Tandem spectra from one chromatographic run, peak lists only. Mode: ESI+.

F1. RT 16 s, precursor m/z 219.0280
219.0314=100
156.8825=38
112.1186=12
104.1080=10
144.0998=9
149.9957=7
129.0812=7
159.9521=7
160.9986=6
86.9070=4

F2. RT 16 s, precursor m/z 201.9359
201.9361=100
112.1122=22
129.1374=22
140.9080=13
200.0670=9
116.8899=7

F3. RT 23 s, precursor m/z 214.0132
214.0127=100
192.1079=12
188.0213=11
177.0356=10
132.0814=9
179.0477=7
180.0433=7
132.1035=6
151.0893=6
157.0480=6
167.0994=5
139.0270=5
198.0379=5
197.1553=5
211.0138=5
128.9852=4
141.0111=3

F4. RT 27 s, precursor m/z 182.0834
182.0842=100
136.0761=83
159.9722=60
165.0558=57
141.9611=33
97.9707=17
113.9662=15
166.0579=13
165.0809=12
157.9786=11
133.0155=9
177.9765=8
111.9718=6
134.0237=6
91.0448=6
103.0564=5
147.0443=5
119.0524=5

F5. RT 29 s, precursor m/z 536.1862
268.1063=100
137.0476=88
136.0642=60
269.0904=19

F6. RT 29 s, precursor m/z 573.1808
137.0472=100
268.1072=40
136.0635=34
269.0909=30
138.0490=6
119.0370=5

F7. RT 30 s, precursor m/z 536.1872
268.1067=100
137.0473=88
136.0636=67
269.0967=14

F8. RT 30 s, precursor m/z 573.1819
137.0469=100
268.1046=52
136.0627=25
269.0873=21
138.0475=10

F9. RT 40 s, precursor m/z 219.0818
172.9537=100
210.9956=100
116.0579=90
189.0216=90
172.0980=77
217.0396=77
144.9991=74
216.0706=72
90.0564=67
201.1181=67
86.0963=64
117.0165=64
145.0122=64
136.9267=56
173.1230=56
164.9331=54
196.9192=51
214.9382=51

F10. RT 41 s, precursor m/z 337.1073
337.1047=100
263.9690=19
150.0606=13
133.0336=11
263.0842=11
139.0818=10
267.7511=10
243.9651=9
335.0706=9
152.0621=9
144.0661=9
191.0215=9
197.9895=9
288.9054=9
160.0773=8
311.9683=7
136.9323=7
335.1186=7

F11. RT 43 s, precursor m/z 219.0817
219.0818=100
200.0594=14
202.0474=14
84.9605=13
183.0266=13
132.1037=10
117.0190=10
102.9722=9
105.0347=9
116.0545=9
165.0121=8
195.0138=8
175.0492=8
90.0537=7
196.9212=7
208.9790=7
145.0145=7
147.0680=7

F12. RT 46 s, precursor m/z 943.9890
943.9911=100
610.4803=20
724.5897=16
524.0117=15
640.2620=14
160.0786=14
631.7601=14
242.1003=12
778.8990=10
806.3223=10
851.0983=10
910.8915=10
665.9281=10
706.5742=10
716.6328=10
556.7857=9
650.9561=9
777.9942=9

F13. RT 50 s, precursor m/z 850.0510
808.0004=100
850.0433=41
245.9344=15
136.0635=15
461.3491=13
576.9011=12
675.9757=12
276.9839=11
391.9200=11
613.9392=11
796.3198=11
564.4554=10
809.0068=10
732.3420=10
809.0431=9
693.9910=8
752.8841=8
293.1991=8

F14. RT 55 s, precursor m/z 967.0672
922.0072=100
923.0278=36
773.4039=11
785.7825=7
432.7946=7
789.9865=6
834.7727=6
206.0399=6
258.3108=6
753.3727=6
787.5737=6
714.8882=5
790.0330=5
891.9580=5
358.9430=5
646.5771=5
167.0221=5
256.0551=5

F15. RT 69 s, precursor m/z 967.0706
921.9996=100
923.0250=32
922.9697=22
550.8990=13
619.8463=13
777.2820=12
611.7842=12
840.7772=11
311.3620=10
661.1672=10
771.0188=9
923.1411=9
211.9382=9
688.8972=9
136.0648=8
247.9309=8
346.9337=8
346.3323=8

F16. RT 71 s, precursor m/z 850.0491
808.0009=100
850.0427=47
808.9991=21
675.9875=15
626.9278=13
451.9730=12
729.4120=11
328.9613=10
807.7795=9
685.5284=9
773.6363=9
298.9252=8
655.9576=8
543.9611=8
706.6086=8
482.9684=8
572.3703=8
810.0116=8

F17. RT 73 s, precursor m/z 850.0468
808.0051=100
808.9998=24
850.0524=22
682.2231=13
644.2573=10
655.9639=10
808.9315=9
675.9952=9
810.0092=9
575.4794=9
219.0897=8
368.9840=8
431.9493=8
790.0025=8
460.8602=8
536.2978=8
408.8621=7
572.3966=7

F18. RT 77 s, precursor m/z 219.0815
219.0807=100
193.0083=29
183.0237=22
209.0351=16
128.0527=14
202.0270=14
116.0653=12
130.9997=12
145.0130=12
144.0065=12
162.0166=11
102.0591=10
198.9417=10
146.9658=9
99.0261=9
203.1270=9
211.0154=8
84.9583=8

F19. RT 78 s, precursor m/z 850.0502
808.0027=100
808.9966=18
850.0489=18
710.5682=7
675.9929=5
714.9167=5
520.9812=4
451.9518=4
321.9749=4

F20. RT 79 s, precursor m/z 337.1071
337.1089=100
244.9467=15
130.1080=14
263.0301=13
314.9746=13
220.0296=12
153.9859=12
261.0087=11
283.0355=11
136.0615=11
290.0222=9
206.9044=9
316.9872=9
333.9676=9
290.1193=9
296.9124=9
260.9042=8
131.0438=8

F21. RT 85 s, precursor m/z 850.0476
807.9976=100
850.0475=40
809.0196=21
808.9740=13
807.9352=13
543.9682=12
441.9848=12
557.9537=11
245.9441=11
592.8862=11
668.9370=11
649.9902=10
589.7825=10
622.4227=10
748.8505=10
429.7816=8
585.9542=8
676.1443=8

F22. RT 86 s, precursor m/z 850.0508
808.0074=100
850.0478=46
809.0085=24
675.9814=17
583.9838=15
704.2015=13
252.9620=11
248.9140=10
278.0701=9
366.9960=9
336.2203=9
566.7176=9
624.8690=8
655.9729=8
135.0104=8
631.6632=8
725.8628=8
755.3973=8

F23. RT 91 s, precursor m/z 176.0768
176.0779=100
159.0491=43
87.0272=18
160.0599=11
135.0049=10
173.9996=9
125.0025=9
100.9934=8
127.0071=6
130.0681=5

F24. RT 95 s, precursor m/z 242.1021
242.1041=100
141.0951=17
189.0567=16
217.1078=14
142.0785=13
140.0690=13
150.0563=12
171.9759=11
214.9600=11
196.0352=11
191.0292=10
87.0475=10
171.1163=10
141.9150=9
224.0810=9
151.1026=8
136.0744=8
138.0609=8

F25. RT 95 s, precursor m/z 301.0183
221.0623=100
186.0911=53
185.0840=27
223.0620=20
301.0186=19
222.0632=11
184.0765=10
187.1107=8
175.0428=8
205.0241=7
136.0542=7
299.2610=7
143.0630=6
103.8919=6
131.0349=6
157.1136=6
86.1022=6
182.0123=5

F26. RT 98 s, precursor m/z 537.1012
136.0629=100
508.0069=68
537.0972=65
428.0371=31
437.1483=21
535.2769=19
464.1285=16
137.0666=15
231.0444=15
261.1320=13
213.1274=13
534.2261=11
137.0469=10
509.0141=10
130.0501=9
410.0302=9
468.0673=9
156.0783=8

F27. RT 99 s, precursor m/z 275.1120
275.1117=100
108.0828=6
271.1693=5
156.0839=5
217.0957=5
129.1000=4
151.9767=4
149.0358=4
165.0709=4
183.1472=4
211.9778=4
185.1379=4
120.0809=4
136.0588=4
175.0914=4
187.9822=4
229.9843=4
115.0796=3

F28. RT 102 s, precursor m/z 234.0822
234.0802=100
156.0506=33
163.9704=13
130.0711=11
145.0135=11
101.0035=11
132.0128=11
115.0205=11
204.9825=11
111.0459=10
157.0352=10
84.0449=9
113.0067=9
115.0420=9
145.0339=9
207.0712=9
86.0940=9
164.0791=9

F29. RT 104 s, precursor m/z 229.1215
229.1241=100
170.0811=59
142.0894=18
201.0075=16
130.0534=14
131.0576=14
129.0861=12
138.1312=11
126.0922=11
132.1049=10
171.0901=10
211.1046=9
115.9836=9
213.0552=9
136.0762=9
182.1371=9
165.0656=8
128.9989=8

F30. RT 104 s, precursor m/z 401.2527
401.2549=100
86.0989=18
129.1026=14
246.0775=13
337.6762=13
399.1365=10
182.0326=10
84.0449=9
176.1223=9
399.2062=9
84.0857=9
272.1855=9
297.1598=9
178.0911=8
156.1143=8
208.0746=8
398.7390=8
160.0816=7

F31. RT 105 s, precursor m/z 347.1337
347.1327=100
136.0609=7
120.0801=5
116.0741=4
345.1766=4
201.1251=4
341.1824=3
155.1257=3
112.0680=3
230.1116=3
95.0509=2
130.1107=2
204.0826=2
217.1236=2
291.2037=2
275.1497=2
326.2494=2
345.1134=2

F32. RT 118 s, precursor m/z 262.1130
262.1133=100
245.0854=15
97.0115=12
246.0871=11
167.0554=9
233.0600=9
149.0612=8
197.0880=8
213.2317=7
211.0180=7
113.0087=6
184.0688=6
98.0111=6
159.1237=6
173.0180=6
241.0937=6
215.1258=5
221.9943=5

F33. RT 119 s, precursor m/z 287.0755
287.0738=100
185.1084=17
267.8972=15
198.1317=14
117.0723=12
150.0931=12
148.0743=11
259.1319=11
217.1532=11
285.1318=10
271.2287=10
285.1674=10
149.0133=9
166.9778=9
205.0991=9
113.1327=8
263.0121=8
232.0935=8

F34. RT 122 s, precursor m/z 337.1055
337.1030=100
132.0125=21
228.0693=14
262.0430=11
273.0806=10
318.9626=10
268.9487=10
219.7849=9
167.0804=9
179.0488=9
250.9898=8
88.0011=8
332.8090=8
201.0941=7
214.1410=7
246.9568=7
255.1056=7
308.0998=7

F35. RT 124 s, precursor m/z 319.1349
319.1347=100
81.0698=26
141.0370=25
189.0377=19
120.0772=18
101.0636=12
158.1222=12
185.0936=12
317.1223=12
155.0885=11
139.0786=11
116.0171=11
126.0902=11
233.0076=11
310.0969=11
310.1185=10
123.0414=10
184.0819=10

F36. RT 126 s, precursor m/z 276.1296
276.1278=100
203.0523=27
132.0057=22
133.0919=16
259.1028=16
226.0626=14
86.9899=12
133.0645=12
125.1006=12
192.9665=12
233.2556=12
121.0670=11
245.0451=10
172.0473=10
172.1399=10
198.0948=10
207.0178=10
274.1806=10

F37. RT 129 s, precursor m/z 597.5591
597.5594=100
120.0821=38
249.1224=34
129.1041=31
595.8508=26
221.1284=25
168.1073=25
588.2305=24
229.1178=23
185.1755=23
244.1325=23
314.1485=21
171.1887=21
496.5660=20
534.2526=19
356.2256=18
176.1108=18
220.1093=18

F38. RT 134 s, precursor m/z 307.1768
113.0612=100
114.0633=12
109.1050=11
113.0961=8
235.0304=7
201.1041=7
307.1769=7
273.1519=6
237.0709=6
162.0941=6
205.0149=6
272.1051=6
189.0086=5
236.0682=5
250.1279=5
305.1942=5
152.0433=5
126.0059=5

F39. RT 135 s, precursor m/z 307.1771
113.0602=100
237.0272=14
130.0905=13
258.1040=12
302.0935=12
283.0313=11
284.2023=10
305.1147=10
163.0303=10
242.1265=10
267.2218=10
157.0560=9
235.0263=9
188.1347=9
211.0314=9
212.1233=9
227.0543=9
303.1086=9

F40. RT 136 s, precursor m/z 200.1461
171.1033=100
158.9680=42
154.1217=31
75.9968=30
143.0746=27
113.1142=25
158.1200=24
128.0241=23
157.0894=22
97.0575=21
112.1119=21
170.0922=21
160.9609=20
174.9893=18
163.9927=16
141.9951=10

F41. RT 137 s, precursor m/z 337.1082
337.1072=100
104.0523=11
149.0575=7
126.0370=6
156.1447=6
267.9617=6
300.0502=6
218.9455=5
268.8047=5
164.0737=5
184.0750=5
226.9399=5
187.0501=5
189.0588=5
118.0966=5
119.0349=5
173.0747=5
184.9458=5

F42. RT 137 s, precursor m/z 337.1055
337.1078=100
295.1703=14
222.9572=14
271.1661=13
167.0942=12
117.0693=12
167.0276=11
195.0957=10
243.0158=10
129.0026=10
132.0144=10
149.0698=10
240.0388=10
209.1043=9
331.2149=8
226.9244=8
322.2031=8
265.0100=8

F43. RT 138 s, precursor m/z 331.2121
331.2114=100
149.0602=15
329.1926=12
317.8120=10
329.1450=8
213.9736=8
219.0181=8
241.1134=6
136.0612=6
226.0127=6
285.3326=6
316.1240=6
134.9699=5
256.0280=5
258.0872=5
76.0228=5
145.1049=5
186.1426=5

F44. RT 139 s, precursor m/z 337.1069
337.1058=100
299.1530=11
331.2084=11
313.0700=10
280.9409=10
233.9725=8
291.0234=8
317.8907=8
98.0939=8
199.1502=7
142.0889=7
85.0401=7
229.1428=7
197.0276=6
199.0658=6
242.9816=6
267.1290=6
297.0033=6

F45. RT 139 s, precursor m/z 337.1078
337.1044=100
145.1294=15
134.0261=13
219.0930=10
223.9668=9
258.0193=9
149.0956=9
136.1762=8
241.0163=8
263.0214=8
291.1514=8
200.0594=8
208.1650=8
235.1687=8
265.0566=8
136.9055=7
185.9806=7
288.2523=7

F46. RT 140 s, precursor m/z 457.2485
201.1274=100
344.1811=41
334.1882=32
134.0486=31
229.1211=30
86.0988=30
247.7957=20
183.1362=15
183.1551=14
181.1132=14
296.0269=14
245.0574=13
418.8759=13
177.0346=12
212.1499=12
269.1918=12
280.9117=12
325.1471=11

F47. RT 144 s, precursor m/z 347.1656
347.1644=100
244.1451=46
212.1134=33
137.0950=19
144.0151=18
195.0895=14
212.0843=12
119.0822=9
262.0855=9
287.8074=9
158.0311=8
245.1299=8
166.1223=8
189.0358=8
198.1527=7
97.0621=7
114.0589=7
84.0473=7

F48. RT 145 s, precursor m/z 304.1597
304.1603=100
258.1227=14
259.1309=9
287.1311=9
86.9906=8
88.0390=8
212.1102=8
107.0852=7
173.0671=7
168.1445=7
263.9738=7
123.0898=7
132.0092=7
151.0581=7
203.9625=7
171.0358=6
180.1026=6
183.0741=6

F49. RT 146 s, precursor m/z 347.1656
347.1639=100
244.1463=17
245.1452=14
212.1139=12
137.0960=11
186.1549=10
199.1231=9
116.0171=7
212.0517=6
300.1080=6
261.0198=6
184.0861=6
216.9377=5
285.0396=5
298.1060=5
88.0387=5
97.0070=5
211.1238=5

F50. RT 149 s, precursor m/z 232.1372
232.1361=100
128.1424=39
214.1042=20
186.1349=17
183.0531=16
154.0136=13
211.0438=13
184.1725=11
215.0892=11
225.0729=10
158.9943=9
215.1156=9
138.1295=8
171.1069=8
230.0876=8
106.0813=7
179.9716=7
182.9512=7

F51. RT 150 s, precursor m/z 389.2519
389.2565=100
141.1722=7
84.0700=6
163.0880=6
387.1512=6
182.0990=6
345.1996=6
184.0741=6
299.1981=6
310.0420=6
213.0789=5
358.2151=5
147.0726=5
215.1019=5
140.1425=5
151.0282=5
225.0832=5
336.9485=5

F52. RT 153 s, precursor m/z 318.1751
318.1768=100
182.1577=15
214.1830=13
240.1469=12
258.1525=10
116.0540=9
225.0486=8
272.1660=8
150.0746=6
214.1048=6
245.1103=6
302.1434=6
183.1642=6
117.0723=5
219.0924=5
246.0910=5
76.0238=5
179.0949=5

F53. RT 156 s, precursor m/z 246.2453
246.2440=100
203.2260=13
184.0618=8
195.0188=8
239.0424=8
145.0724=8
225.0417=8
136.9323=7
180.0541=7
118.9198=6
164.9830=6
213.1796=6
230.2380=4
188.0164=3

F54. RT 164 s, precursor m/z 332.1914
332.1871=100
301.0103=18
212.1125=14
149.0615=14
176.0748=14
297.0807=13
201.0430=12
282.1038=12
135.0839=12
268.0999=12
286.1816=11
185.0987=11
217.0866=11
330.1833=11
207.1103=10
231.0638=10
258.0027=10
119.0890=9

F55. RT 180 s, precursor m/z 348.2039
113.0609=100
114.0636=15
348.2078=13

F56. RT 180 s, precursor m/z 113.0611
113.0610=100
107.0141=8

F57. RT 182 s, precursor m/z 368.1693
368.1695=100
134.0312=19
279.1232=19
88.0193=18
131.0902=11
247.1483=11
169.1018=9
141.0711=8
91.0536=8
303.0446=8
219.1682=8
205.1038=7
366.2648=7
279.0962=6
280.1278=6
167.0867=6
116.0588=5
366.1450=5

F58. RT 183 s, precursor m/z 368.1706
368.1681=100
279.1251=33
129.0716=27
88.0230=24
245.1349=21
334.1951=16
143.0846=15
366.2354=15
117.0678=14
160.0463=11
97.0662=10
169.1002=10
237.9984=10
352.1396=9
91.0542=9
151.1158=9
248.1547=9
270.1321=9

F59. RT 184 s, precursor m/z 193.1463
83.0720=100
82.0642=28
166.0833=26
157.0769=24
135.0447=18
156.0734=17
112.0292=13
162.0997=13
170.9838=13
140.0465=12
93.0706=11
152.9986=11
139.1337=11
86.0606=10
169.9529=8
85.0790=8
171.9656=8
191.0279=8

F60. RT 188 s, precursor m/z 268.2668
268.2647=100
88.0797=10
179.9419=9
266.1647=8
237.1160=8
226.1022=7
178.0576=7
239.0475=7
230.0849=6
86.0551=6
176.9898=6
135.0067=6
136.0649=5
224.2461=5
213.0227=5
216.9225=5
247.0113=4
251.1650=4

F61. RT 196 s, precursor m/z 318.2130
300.1989=100
318.2102=42
254.2020=38
301.2079=30
196.2084=22
228.1818=22
316.3256=14
302.1959=14
149.0682=12
256.2683=12
282.1615=11
272.2044=11
311.1219=11
105.0359=10
213.0484=9
281.9882=9
194.1951=8
223.1360=8

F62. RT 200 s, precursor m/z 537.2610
123.0565=100
119.0866=95
415.2140=74
135.0815=26
416.2157=19
120.0888=9
281.1427=9
129.0568=6
437.1867=5
282.1455=4

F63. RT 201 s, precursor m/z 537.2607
123.0567=100
119.0870=82
415.2135=75
135.0822=35
281.1404=21
416.2165=19
124.0587=11
120.0901=7
417.2185=5
415.1483=5
147.0646=5

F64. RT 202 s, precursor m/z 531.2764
119.0867=100
531.2772=28
133.0672=15
120.0906=14
263.1290=13
397.2047=10
118.0878=10
135.0816=5
264.1354=5

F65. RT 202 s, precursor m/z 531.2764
119.0868=100
531.2746=24
118.0876=14
263.1319=13
133.0656=12
120.0901=10
437.1942=7
135.0819=5

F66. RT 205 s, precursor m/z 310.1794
310.1786=100
239.0423=10
150.0928=5
300.8810=5
83.0859=4
241.0556=4
245.0405=4
251.1699=4
308.1169=4
209.0768=3
308.1892=3
114.0969=3
135.1180=3
200.0488=3
219.9977=3
165.0080=3
152.9925=3
204.9719=3

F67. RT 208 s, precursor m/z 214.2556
214.2519=100
144.0002=34
179.1877=14
150.9416=9
151.9098=9
211.0113=8
205.9296=8
188.9519=7
125.9889=7
189.9792=7
167.0138=6
198.1298=6

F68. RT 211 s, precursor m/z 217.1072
193.0286=100
120.0455=59
167.0246=54
178.1131=49
155.0677=48
82.9742=46
128.0642=43
211.0161=39
193.0043=35
134.9636=33
146.9974=33
81.0729=29
194.0089=29
207.0971=29
161.0697=28
176.9747=28
100.9927=27
158.0998=27

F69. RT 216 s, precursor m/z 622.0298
622.0283=100
361.2759=14
540.0063=8
362.2779=8
310.1817=5
267.9413=4
353.9683=4
299.6934=4
413.9782=4
269.2285=4
366.9985=4
457.9923=4
475.9989=3
289.9466=3
337.1053=3
104.1082=3
288.9409=3
437.1992=3

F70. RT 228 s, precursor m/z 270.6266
136.9345=100
210.9686=97
154.9409=89
241.1488=70
117.0589=43
149.0155=32
171.0434=32
229.9877=32
236.0926=28
228.1406=27
247.0039=27
251.1341=27
192.9593=26
195.0063=26
232.0641=26
128.9861=25
191.0408=24
177.1273=23

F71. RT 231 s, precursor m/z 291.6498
184.0761=100
180.9617=62
228.9809=52
104.1092=44
125.0031=35
216.9821=33
79.0546=32
240.1032=28
154.9422=25
254.9960=25
198.9671=24
258.0372=23
81.0649=22
162.9541=22
172.9565=22
210.9738=20
267.0777=19
131.0037=19

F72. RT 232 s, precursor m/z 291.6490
184.0708=100
198.9741=77
216.9804=70
180.9569=51
85.1054=45
104.1078=45
210.9724=42
255.1403=40
190.9656=38
219.0991=38
262.7820=36
79.0575=33
258.0349=33
151.0739=32
240.0716=32
240.0998=32
124.9952=32
136.9322=30

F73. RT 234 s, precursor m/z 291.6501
104.1101=100
184.0758=52
154.9393=38
139.0312=32
228.9782=31
149.0421=29
117.9986=27
228.0948=26
281.3197=26
149.0113=26
275.1896=26
130.9995=25
200.9643=25
159.1119=24
112.9847=23
165.9838=23
184.1746=23
124.9995=22

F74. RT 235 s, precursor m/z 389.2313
389.2286=100
387.2045=16
80.9496=9
302.1062=9
281.2182=9
266.0097=8
375.3960=8
387.0967=7
206.9737=7
245.0096=7
341.2558=6
226.8722=6
276.8691=6
284.1967=6
329.6830=6
149.0246=6
198.1266=6
341.7382=6

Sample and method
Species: Mus musculus
Instrument: maXis
Material: brain
Treatment: poly I:C, Streptococcus
Data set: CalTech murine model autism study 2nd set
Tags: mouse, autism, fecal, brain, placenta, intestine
